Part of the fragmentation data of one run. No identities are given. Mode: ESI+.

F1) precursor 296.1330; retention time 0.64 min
84.0438   9 | 88.0386   1 | 103.0381   4 | 126.0540   2 | 130.0493   2 | 138.0540   1 | 144.0646   2 | 152.0558   4 | 158.0802   5 | 159.0641   2 | 176.0909   4 | 180.0998   1 | 186.0752   9 | 204.0856   17 | 204.1216   2 | 222.1107   2 | 236.1281   2 | 238.1061   2 | 278.0986   1 | 278.1198   3 | 279.0974   1 | 296.1373   100

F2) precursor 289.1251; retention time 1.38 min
115.0355   1 | 186.0204   1 | 190.1062   4 | 197.0768   1 | 229.1196   1 | 243.0430   1 | 243.1348   1 | 247.1295   1 | 271.0737   1 | 271.1106   1 | 271.1321   1 | 271.1649   1 | 289.1227   100

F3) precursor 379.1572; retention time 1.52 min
217.1031   10 | 287.0977   1 | 288.0848   1 | 289.1136   1 | 290.0991   1 | 315.0924   1 | 315.1269   1 | 317.1107   2 | 317.1432   1 | 319.0858   1 | 333.1076   3 | 333.1418   1 | 334.0876   1 | 335.1170   2 | 335.1565   1 | 343.0941   2 | 351.1138   2 | 361.0985   7 | 361.1372   3 | 362.0822   1 | 362.1219   1 | 379.1519   100

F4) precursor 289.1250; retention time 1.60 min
72.0802   2 | 190.1065   38 | 271.1104   2 | 271.1635   2 | 289.1214   100

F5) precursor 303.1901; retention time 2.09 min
70.0645   100 | 86.0957   12 | 183.1481   63 | 188.1273   7 | 206.1375   48 | 211.1068   8 | 211.1430   12 | 216.1216   11 | 257.0914   5 | 285.1793   27 | 303.1936   79

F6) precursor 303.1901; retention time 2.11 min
70.0646   100 | 86.0957   11 | 183.1483   61 | 188.1270   7 | 190.1063   6 | 206.1377   44 | 211.1077   4 | 211.1433   12 | 216.1219   12 | 257.0915   5 | 285.0898   4 | 285.1797   29 | 303.1936   78

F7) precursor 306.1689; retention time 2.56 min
128.0695   1 | 140.0370   1 | 158.0814   1 | 160.0741   1 | 177.1013   1 | 178.1591   1 | 232.0953   1 | 246.0785   1 | 246.1122   1 | 260.0891   2 | 260.1247   1 | 261.1220   1 | 262.1444   1 | 274.1068   1 | 278.0995   1 | 278.1394   1 | 288.0955   3 | 288.1245   2 | 288.1623   1 | 289.1171   2 | 289.1532   1 | 306.1691   100

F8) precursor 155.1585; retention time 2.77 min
91.0536   16 | 92.0598   28 | 121.0973   70 | 155.1582   100

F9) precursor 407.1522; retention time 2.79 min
188.1267   25 | 261.1287   41 | 315.1283   14 | 317.1477   13 | 318.1316   13 | 329.1074   12 | 333.1121   76 | 343.1225   23 | 345.1396   21 | 347.1213   30 | 349.1454   48 | 361.1355   51 | 363.1506   21 | 363.1888   12 | 371.1179   29 | 371.1574   16 | 375.1146   16 | 375.1523   14 | 389.0918   15 | 389.1294   100 | 389.1763   41 | 390.1165   13

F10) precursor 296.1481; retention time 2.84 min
149.0954   5 | 165.0903   10 | 178.0854   1 | 191.1059   8 | 192.1012   4 | 208.1322   5 | 222.1111   2 | 223.1317   4 | 232.1316   2 | 236.0903   1 | 238.1064   11 | 250.1077   5 | 250.1427   25 | 251.1459   2 | 254.1382   3 | 260.0540   1 | 260.0895   1 | 264.1205   2 | 278.0659   2 | 278.0994   5 | 278.1367   4 | 296.1497   100

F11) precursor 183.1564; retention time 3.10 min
165.1456   100 | 183.1564   8

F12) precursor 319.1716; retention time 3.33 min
318.1673   3 | 318.2037   7 | 319.1296   3 | 319.1709   100 | 319.2039   7

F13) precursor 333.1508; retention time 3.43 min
315.1326   1 | 333.1500   100

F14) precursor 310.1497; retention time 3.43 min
208.0957   1 | 218.0787   1 | 218.1154   3 | 232.0956   2 | 236.0903   1 | 236.1272   1 | 246.0750   3 | 246.1110   5 | 248.1267   1 | 250.1051   3 | 264.0852   2 | 264.1219   5 | 272.1833   1 | 274.0697   3 | 274.1043   3 | 277.9659   1 | 278.0997   2 | 291.1689   1 | 292.0825   12 | 292.1168   14 | 292.1535   3 | 310.1502   100

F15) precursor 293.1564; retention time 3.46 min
105.0328   4 | 171.1199   94 | 172.1232   7 | 275.1457   5 | 293.1559   100

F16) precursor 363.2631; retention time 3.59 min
266.2099   1 | 300.1241   1 | 303.1346   1 | 318.1355   2 | 331.1288   1 | 332.1139   1 | 345.1071   1 | 345.1431   3 | 345.1807   1 | 346.1265   3 | 346.1653   2 | 363.2619   100

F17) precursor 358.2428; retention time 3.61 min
103.0745   100

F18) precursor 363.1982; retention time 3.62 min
345.1410   1 | 363.1962   100

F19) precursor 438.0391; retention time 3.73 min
152.0213   15 | 152.8448   16 | 238.1056   42 | 252.1214   39 | 266.1369   100 | 282.0194   15 | 296.1098   26 | 310.1281   15 | 311.1355   55 | 392.4708   19 | 420.1576   15 | 438.0339   33

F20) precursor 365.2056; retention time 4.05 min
245.1161   1 | 273.1075   1 | 291.1186   1 | 301.1421   1 | 305.1422   1 | 319.1585   1 | 329.1411   1 | 333.1055   1 | 333.1415   1 | 347.1149   2 | 347.1562   2 | 348.1436   1 | 365.2058   100

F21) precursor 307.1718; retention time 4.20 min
185.1355   100 | 186.1388   8 | 307.1717   80

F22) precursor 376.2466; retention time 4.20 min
142.0856   1 | 229.1807   1 | 261.8853   1 | 316.1892   1 | 331.1541   1 | 358.1999   2 | 359.1132   1 | 359.1535   1 | 376.2465   100

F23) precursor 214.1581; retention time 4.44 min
213.0691   23 | 214.0749   12 | 214.1204   8 | 214.1577   100

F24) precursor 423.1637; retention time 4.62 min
151.0744   4 | 229.1215   5 | 271.1320   5 | 285.1109   6 | 287.1623   8 | 292.1999   5 | 299.1259   5 | 303.1180   6 | 313.1422   4 | 317.1381   4 | 331.1153   7 | 331.1537   7 | 341.1354   6 | 345.1301   5 | 346.1976   7 | 359.1470   6 | 363.1459   5 | 377.1593   8 | 387.1443   5 | 391.1431   5 | 405.1509   12 | 423.1597   100

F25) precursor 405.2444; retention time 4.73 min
103.0386   1 | 170.1176   1 | 243.1377   1 | 285.1480   1 | 295.1329   1 | 313.1426   1 | 331.1574   1 | 341.1375   1 | 343.1517   1 | 359.1495   1 | 361.1639   1 | 373.1335   1 | 387.1419   2 | 387.1935   1 | 388.2044   1 | 405.2422   100

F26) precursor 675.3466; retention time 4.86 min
176.1060   21 | 177.1097   3 | 206.1164   3 | 234.1109   3 | 601.3445   24 | 602.3478   9 | 675.3447   100

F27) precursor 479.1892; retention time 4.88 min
103.0384   8 | 117.0533   4 | 120.0798   5 | 149.0944   4 | 151.0740   4 | 283.1317   4 | 327.1214   4 | 327.1586   4 | 341.1347   5 | 344.2181   5 | 359.1461   4 | 369.1679   4 | 387.1435   6 | 415.1716   6 | 433.1831   5 | 435.1558   5 | 435.1970   5 | 443.1649   7 | 447.1246   4 | 461.1223   7 | 461.1863   13 | 479.1913   100

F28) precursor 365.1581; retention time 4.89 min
203.1062   6 | 217.1211   5 | 227.1066   4 | 231.0999   4 | 231.1363   4 | 241.1219   5 | 245.1155   8 | 255.1366   5 | 259.1303   6 | 273.1074   6 | 273.1476   7 | 283.1309   6 | 287.1255   8 | 291.1230   4 | 301.1410   14 | 305.1368   7 | 319.1511   13 | 329.1348   10 | 333.1370   4 | 347.1082   4 | 347.1470   19 | 365.1545   100

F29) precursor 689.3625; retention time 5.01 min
184.0724   1 | 190.1215   24 | 191.1253   3 | 220.1319   10 | 248.1266   19 | 249.1301   3 | 307.1639   2 | 615.3600   19 | 616.3638   7 | 689.3604   100

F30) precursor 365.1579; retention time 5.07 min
227.1057   4 | 231.1357   3 | 241.1207   4 | 245.1151   6 | 255.1367   4 | 259.1305   7 | 273.1078   5 | 273.1476   6 | 283.1306   5 | 285.1485   4 | 287.1262   5 | 291.1196   5 | 301.1415   11 | 305.1370   8 | 319.1528   11 | 329.1359   8 | 329.1717   4 | 333.1315   3 | 347.1089   5 | 347.1473   15 | 347.1844   4 | 365.1548   100

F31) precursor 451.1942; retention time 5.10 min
103.0384   51 | 112.1113   60 | 135.0796   55 | 165.0902   56 | 185.0954   53 | 215.1058   52 | 267.1369   54 | 303.1213   47 | 313.1423   77 | 331.1515   74 | 341.1364   67 | 359.1461   92 | 373.1274   51 | 377.1585   53 | 387.1821   69 | 389.1535   47 | 405.1531   47 | 405.1927   56 | 407.1640   76 | 415.1781   73 | 433.1339   65 | 433.1898   100

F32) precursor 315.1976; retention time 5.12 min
95.0849   6 | 97.1005   5 | 109.1005   6 | 119.0154   5 | 119.0849   5 | 123.1165   3 | 131.0155   5 | 133.1008   3 | 137.1319   3 | 143.0155   8 | 153.0904   3 | 165.0904   7 | 179.1058   3 | 189.1629   12 | 215.1662   3 | 216.1697   4 | 249.1840   6 | 255.1360   4 | 269.1183   3 | 269.1518   6 | 297.1492   5 | 315.2006   100

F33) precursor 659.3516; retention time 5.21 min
176.1061   24 | 177.1099   3 | 206.1165   3 | 234.1114   4 | 585.3502   22 | 586.3533   9 | 659.3506   100

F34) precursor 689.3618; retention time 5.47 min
176.1061   40 | 177.1111   4 | 206.1170   5 | 234.1105   4 | 293.1495   2 | 601.3444   35 | 602.3482   13 | 689.3610   100

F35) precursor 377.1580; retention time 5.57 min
215.1048   5 | 243.1364   5 | 253.1227   4 | 257.1160   5 | 257.1531   5 | 267.1373   5 | 271.1310   6 | 275.1242   4 | 285.1471   9 | 299.1267   7 | 303.1576   6 | 313.1419   11 | 313.1779   6 | 315.1557   5 | 317.1375   8 | 331.1527   31 | 331.1878   4 | 333.1672   5 | 341.1578   5 | 359.1469   21 | 359.1838   11 | 377.1547   100

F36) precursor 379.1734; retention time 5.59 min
203.1053   3 | 217.1206   3 | 235.1306   3 | 245.1139   3 | 255.1367   4 | 259.1312   4 | 269.1521   3 | 273.1470   4 | 287.1252   4 | 287.1639   4 | 297.1461   4 | 301.1407   6 | 305.1366   3 | 315.1563   7 | 317.1713   3 | 319.1516   5 | 333.1668   7 | 335.1449   3 | 343.1525   6 | 347.1081   4 | 361.1615   11 | 379.1691   100

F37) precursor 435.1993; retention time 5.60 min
103.0382   37 | 143.1170   51 | 216.1741   59 | 217.1762   55 | 233.1156   37 | 297.1462   49 | 311.1623   35 | 315.1559   43 | 343.1509   67 | 353.1734   40 | 357.1365   38 | 357.1673   43 | 371.1831   67 | 373.1588   40 | 375.1386   48 | 389.1535   41 | 389.1995   41 | 391.1702   46 | 399.1752   41 | 403.1346   36 | 417.1437   69 | 417.1931   100

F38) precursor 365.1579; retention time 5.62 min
179.1065   4 | 203.1054   4 | 213.1271   4 | 217.1218   4 | 245.1165   7 | 245.1526   4 | 259.1310   6 | 269.1168   4 | 273.1094   6 | 273.1457   7 | 287.1256   9 | 291.1204   6 | 301.1409   10 | 301.1768   6 | 305.1364   7 | 319.1529   12 | 329.1355   11 | 329.1724   7 | 333.1325   5 | 347.1460   14 | 347.1837   9 | 365.1549   100

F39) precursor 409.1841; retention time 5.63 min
103.0381   5 | 145.1004   4 | 159.1151   4 | 173.1310   4 | 181.0846   4 | 191.1051   4 | 199.1103   4 | 227.1050   5 | 285.1457   4 | 289.1399   5 | 299.1262   5 | 317.1360   6 | 331.1489   6 | 345.1684   6 | 363.1458   4 | 365.1534   4 | 373.1624   5 | 377.1186   6 | 377.1556   5 | 377.2418   11 | 391.1738   11 | 409.1802   100

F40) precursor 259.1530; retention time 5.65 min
83.0848   6 | 97.1004   37 | 107.0847   16 | 125.0952   100 | 135.0795   17 | 143.1056   5 | 153.0901   19 | 157.1213   10 | 171.1006   27 | 185.1162   8 | 189.1110   50 | 203.1266   54 | 213.1262   6 | 241.1210   5 | 259.1507   61

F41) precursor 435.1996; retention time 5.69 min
131.1170   13 | 143.1171   8 | 177.0899   6 | 199.1798   13 | 215.1270   7 | 283.1319   5 | 297.1468   6 | 311.1624   6 | 315.1573   7 | 325.1425   7 | 329.1723   7 | 343.1509   6 | 353.1717   6 | 357.1687   8 | 361.1632   6 | 371.1803   9 | 389.1938   6 | 391.1689   7 | 399.1813   7 | 417.1393   10 | 417.1913   15 | 435.2058   100

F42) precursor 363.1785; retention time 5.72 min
151.0747   5 | 180.1369   5 | 181.1400   5 | 229.1207   6 | 243.1368   8 | 257.1146   7 | 257.1519   5 | 271.1310   9 | 271.1678   8 | 285.1475   8 | 289.1387   6 | 299.1261   7 | 299.1615   15 | 303.1229   6 | 303.1571   8 | 317.1358   9 | 317.1720   13 | 327.1559   13 | 331.1140   6 | 345.1297   13 | 345.1670   22 | 363.1748   100

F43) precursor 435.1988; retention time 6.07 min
103.0380   6 | 229.1217   5 | 255.1374   5 | 283.1320   5 | 315.1585   6 | 325.1426   5 | 325.1794   6 | 329.1734   5 | 339.1586   5 | 343.1523   7 | 343.1899   6 | 353.1732   6 | 357.1310   5 | 357.1666   6 | 361.1627   5 | 371.1837   10 | 375.1819   6 | 389.1976   6 | 391.1703   6 | 399.1752   5 | 417.1877   14 | 435.2031   100

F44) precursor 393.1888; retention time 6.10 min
177.0906   5 | 255.0984   5 | 255.1370   6 | 259.1309   8 | 269.1514   6 | 273.1458   7 | 297.1440   7 | 301.1411   10 | 311.1637   6 | 315.1565   8 | 319.1523   8 | 329.1728   9 | 333.1317   6 | 333.1699   7 | 347.1466   6 | 347.1855   9 | 349.1580   5 | 357.1663   8 | 361.1232   6 | 375.1413   9 | 375.1766   14 | 393.1852   100

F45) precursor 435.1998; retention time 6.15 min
151.0748   4 | 217.1216   4 | 283.1318   4 | 297.1471   4 | 315.1575   6 | 325.1417   5 | 325.1785   4 | 339.1568   4 | 343.1165   4 | 343.1523   7 | 357.1686   6 | 371.1843   6 | 373.1594   4 | 375.1802   5 | 389.1980   5 | 391.1683   7 | 399.1761   4 | 403.1333   4 | 403.1757   6 | 417.1485   4 | 417.1885   8 | 435.2019   100

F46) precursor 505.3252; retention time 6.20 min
389.2779   8 | 469.3042   10 | 487.3146   100 | 505.3306   56

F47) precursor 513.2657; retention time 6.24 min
103.0379   8 | 105.0690   4 | 117.0537   5 | 123.0794   5 | 135.0793   4 | 143.0326   7 | 157.0997   6 | 159.1154   4 | 161.0430   5 | 161.0942   5 | 175.0737   5 | 177.0900   6 | 201.0903   5 | 201.1261   4 | 203.1048   4 | 205.0840   4 | 237.1250   4 | 243.0994   4 | 257.1137   6 | 477.2065   8 | 481.1770   5 | 513.2704   100

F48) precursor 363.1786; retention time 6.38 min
149.0955   3 | 177.0896   4 | 215.1061   4 | 229.1226   4 | 243.1364   6 | 257.1508   4 | 271.1312   5 | 271.1680   6 | 281.1508   5 | 285.1464   7 | 289.1414   5 | 299.1620   12 | 301.1770   3 | 303.1167   4 | 303.1564   6 | 317.1369   3 | 317.1725   11 | 327.1563   10 | 345.1300   5 | 345.1671   19 | 345.2039   5 | 363.1754   100

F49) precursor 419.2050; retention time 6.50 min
149.0949   5 | 203.1048   5 | 273.1454   5 | 299.1616   5 | 309.1464   5 | 309.1823   5 | 327.1555   7 | 341.1346   6 | 341.1714   7 | 345.1666   7 | 355.1869   9 | 357.1642   6 | 359.1462   6 | 359.1830   6 | 373.1601   6 | 373.1974   9 | 375.1732   6 | 383.1828   6 | 387.1378   7 | 401.1493   8 | 401.1950   14 | 419.2097   100

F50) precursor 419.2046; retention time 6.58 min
109.0639   4 | 151.0747   6 | 215.1051   5 | 299.1622   7 | 309.1461   5 | 309.1829   5 | 313.1767   5 | 327.1557   8 | 341.1719   7 | 345.1668   4 | 355.1511   5 | 355.1873   8 | 357.1649   5 | 359.1838   6 | 373.1604   4 | 373.1980   7 | 375.1763   5 | 383.1807   7 | 387.1397   6 | 401.1498   8 | 401.1954   11 | 419.2085   100

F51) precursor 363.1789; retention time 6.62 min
213.1265   4 | 215.1053   4 | 229.1211   4 | 239.1416   4 | 243.1369   4 | 257.1129   4 | 257.1523   6 | 271.1320   6 | 271.1687   7 | 281.1526   4 | 285.1458   8 | 289.1406   6 | 299.1613   12 | 303.1566   7 | 317.1730   11 | 327.1559   9 | 327.1940   4 | 331.1503   7 | 345.1294   4 | 345.1665   17 | 345.2039   4 | 363.1747   100

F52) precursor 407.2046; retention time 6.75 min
104.1063   8 | 123.0802   6 | 151.0747   5 | 177.0904   5 | 207.0892   15 | 269.1524   5 | 297.1470   7 | 301.1413   6 | 315.1206   5 | 315.1581   7 | 329.1736   5 | 343.1848   7 | 345.1641   5 | 347.1483   5 | 347.1860   5 | 363.1754   5 | 371.1440   5 | 371.1795   7 | 375.1400   6 | 375.1768   6 | 389.1931   11 | 407.2069   100

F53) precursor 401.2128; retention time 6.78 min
401.2120   100

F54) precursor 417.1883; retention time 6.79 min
151.0742   3 | 164.0697   5 | 215.1047   3 | 255.1367   3 | 297.1459   4 | 307.1662   3 | 325.1408   3 | 325.1765   3 | 339.1568   4 | 343.1486   4 | 343.1877   3 | 353.1716   5 | 353.2083   3 | 355.1847   3 | 357.1663   5 | 371.1833   5 | 371.2219   5 | 373.1978   6 | 385.1609   3 | 399.1769   9 | 399.2187   6 | 417.1857   100

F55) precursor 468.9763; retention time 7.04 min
169.0123   6 | 174.0667   12 | 175.0744   5 | 186.0151   1 | 300.9700   1 | 324.0609   1 | 326.9498   1 | 327.0472   1 | 342.0717   1 | 468.9755   100

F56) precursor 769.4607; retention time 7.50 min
184.0730   2 | 673.4128   2 | 691.4258   9 | 692.4325   4 | 709.4377   46 | 710.4414   22 | 751.4418   4 | 769.4585   100

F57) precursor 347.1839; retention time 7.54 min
109.1003   3 | 159.1159   7 | 163.0745   4 | 201.1262   5 | 227.1409   4 | 229.1213   6 | 247.1308   8 | 255.1364   4 | 255.1732   3 | 269.1521   6 | 273.1457   4 | 283.1674   6 | 287.1613   7 | 297.1463   3 | 301.1418   4 | 301.1774   10 | 311.1617   4 | 315.1575   3 | 329.1353   3 | 329.1727   15 | 329.2085   4 | 347.1811   100

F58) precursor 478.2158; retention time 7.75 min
112.1113   100 | 238.2153   9 | 332.2933   5 | 350.3034   49 | 478.2127   13

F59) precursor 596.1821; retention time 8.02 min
62.0596   7 | 155.0098   9 | 184.0724   5 | 216.0623   5 | 217.1939   13 | 235.2044   22 | 271.2258   9 | 278.2459   10 | 309.2408   100 | 327.2513   25 | 389.2072   4 | 455.1637   6

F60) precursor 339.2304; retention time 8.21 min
95.0853   1 | 109.1007   1 | 123.0802   1 | 137.0956   1 | 165.0908   1 | 237.1273   2 | 239.1426   1 | 241.1208   1 | 245.1170   2 | 251.1431   1 | 265.1589   3 | 279.1348   2 | 293.1528   3 | 293.1888   1 | 297.1486   1 | 297.1854   1 | 303.1552   2 | 311.1631   2 | 311.2006   2 | 321.1472   2 | 321.1837   3 | 339.2308   100

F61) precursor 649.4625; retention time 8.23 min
57.0432   2 | 67.0475   3 | 79.9961   2 | 83.0491   3 | 90.9524   3 | 104.9171   2 | 114.0894   2 | 121.0714   2 | 131.8271   2 | 140.8784   2 | 148.8111   3 | 149.9806   3 | 166.0647   3 | 184.0720   6 | 194.1329   2 | 195.0012   3 | 207.0982   2 | 214.9081   3 | 285.0033   3 | 521.2302   5 | 637.0812   3 | 649.4592   100

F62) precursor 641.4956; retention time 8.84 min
121.1000   5 | 133.0998   6 | 161.1303   6 | 184.0721   100 | 185.0755   21 | 561.3907   21

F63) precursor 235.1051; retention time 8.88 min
111.0530   21 | 151.0383   56 | 152.0416   3 | 235.1051   100

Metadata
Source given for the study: environmental samples
MS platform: LTQ Orbitrap Elite
Material: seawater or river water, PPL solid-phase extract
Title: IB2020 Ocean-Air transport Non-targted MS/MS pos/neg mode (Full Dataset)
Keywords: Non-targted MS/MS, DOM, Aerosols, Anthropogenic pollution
